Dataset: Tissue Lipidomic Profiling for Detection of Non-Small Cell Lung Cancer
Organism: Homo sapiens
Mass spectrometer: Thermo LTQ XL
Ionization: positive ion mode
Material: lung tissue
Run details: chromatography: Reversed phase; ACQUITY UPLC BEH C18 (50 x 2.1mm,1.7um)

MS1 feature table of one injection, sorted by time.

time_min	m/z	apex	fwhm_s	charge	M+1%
15.06	617.5130	1.9e6	13	-	-
15.06	407.3670	9.6e5	38	-	-
15.06	956.7884	7.6e5	16	-	-
15.06	724.6810	7.6e5	6	-	-
15.08	1110.8810	2.0e6	12	1	58
15.08	681.6544	1.6e6	9	1	53
15.08	902.7521	1.5e6	8	1	52
15.08	760.5834	8.1e5	30	-	-
15.10	740.6757	5.7e6	9	1	48
15.10	1008.8729	1.9e6	9	1	64
15.10	856.7451	1.6e6	13	1	47
15.10	1056.8771	7.8e5	14	-	-
15.10	1044.8305	7.5e5	9	1	77
15.12	586.5919	3.8e6	24	1	45
15.12	625.5178	3.3e6	24	1	43
15.12	423.3618	1.6e6	58	-	-
15.12	776.7487	1.1e6	15	-	-
15.12	664.6956	7.7e5	12	-	-
15.12	804.7070	7.0e5	10	-	-
15.16	1018.8191	7.6e6	9	1	79
15.16	802.7652	8.0e5	18	-	-
15.16	998.8019	7.5e5	14	-	-
15.18	969.8345	4.6e6	9	1	69
15.18	995.8547	2.6e6	7	1	81
15.18	1074.9219	2.4e6	41	-	-
15.18	893.7985	2.4e6	10	1	34
15.18	920.8218	1.8e6	17	-	-
15.18	125.2089	9.7e5	5	-	-
15.18	706.7071	9.6e5	15	-	-
15.18	1021.8738	9.0e5	13	1	82
15.18	1073.8980	8.8e5	15	-	-
15.18	1053.8765	8.6e5	8	-	-
15.18	949.7870	8.1e5	12	-	-
15.18	424.3648	8.1e5	30	-	-
15.18	127.0391	6.8e5	36	-	-
15.20	968.8017	5.1e6	9	1	24
15.20	612.6074	3.9e6	15	1	53
15.20	1090.9158	1.8e6	55	1	77
15.20	849.6940	1.8e6	8	1	43
15.20	1146.8794	9.1e5	9	1	90
15.22	124.9871	4.0e6	9	-	-
15.22	125.0985	3.1e6	9	-	-
15.22	900.7792	1.6e6	15	-	-
15.22	124.9842	1.3e6	9	-	-
15.22	994.8178	1.3e6	8	-	-
15.22	125.0958	1.0e6	9	-	-
15.22	127.8776	8.1e5	8	-	-
15.24	974.8000	3.0e6	15	1	70
15.24	938.8145	2.4e6	17	-	-
15.24	891.6826	2.1e6	15	1	68
15.24	700.6265	1.6e6	23	-	-
15.24	824.7652	1.6e6	14	1	60
15.24	790.5946	1.4e6	8	1	47
15.24	1068.3475	9.4e5	8	1	93
15.24	854.7321	8.2e5	25	-	-
15.26	875.7089	4.6e6	14	1	52
15.26	911.7821	3.0e6	15	-	-
15.26	912.7993	2.6e6	15	-	-
15.26	937.7946	2.5e6	17	-	-
15.26	754.6910	1.2e6	19	1	59
15.26	924.8132	9.8e5	12	1	66
15.28	607.5635	7.6e5	9	-	-
15.30	1092.9311	4.9e6	58	1	85
15.30	946.7848	2.2e6	12	1	62
15.30	1118.8853	6.9e5	12	1	96
15.31	1012.8291	4.6e6	9	1	58
15.31	780.7064	3.1e6	15	1	47
15.31	634.5398	9.8e5	58	-	-
15.31	701.6296	8.9e5	17	-	-
15.31	1082.8480	7.3e5	7	-	-
15.33	429.3725	8.5e6	70	1	34
15.33	627.5326	4.1e6	24	1	52
15.33	445.3674	3.8e6	76	1	32
15.33	1060.8516	1.2e6	9	1	72
15.33	1138.9107	9.5e5	6	-	-
15.33	752.7488	8.5e5	9	1	56
15.33	708.7230	7.5e5	9	-	-
15.37	600.6073	5.4e6	28	1	44
15.37	884.7702	4.5e6	13	1	71
15.37	806.7221	3.1e6	13	1	58
15.39	832.7393	3.3e6	14	1	67
15.39	1108.9028	3.1e6	8	1	65
15.39	443.3886	9.8e5	9	-	-
15.39	927.7401	8.4e5	20	1	76
15.41	901.7248	4.5e6	8	1	49
15.41	1000.8155	2.6e6	17	1	62
15.41	917.6980	2.2e6	8	1	72
15.41	626.6229	1.2e6	14	1	51
15.41	102.5303	8.2e5	8	-	-
15.41	682.6566	7.8e5	11	-	-
15.43	768.7065	6.2e6	8	1	54
15.43	1136.9351	6.2e6	8	1	75
15.43	1110.9190	5.7e6	7	1	79
15.43	1046.8486	1.1e6	15	1	85
15.43	799.6782	1.1e6	6	-	-
15.43	407.3321	9.7e5	21	-	-
15.45	851.7092	8.6e6	7	1	61
15.45	867.6822	4.2e6	10	1	56
15.45	1075.9174	3.8e6	18	-	-
15.45	549.4876	2.6e6	10	-	-
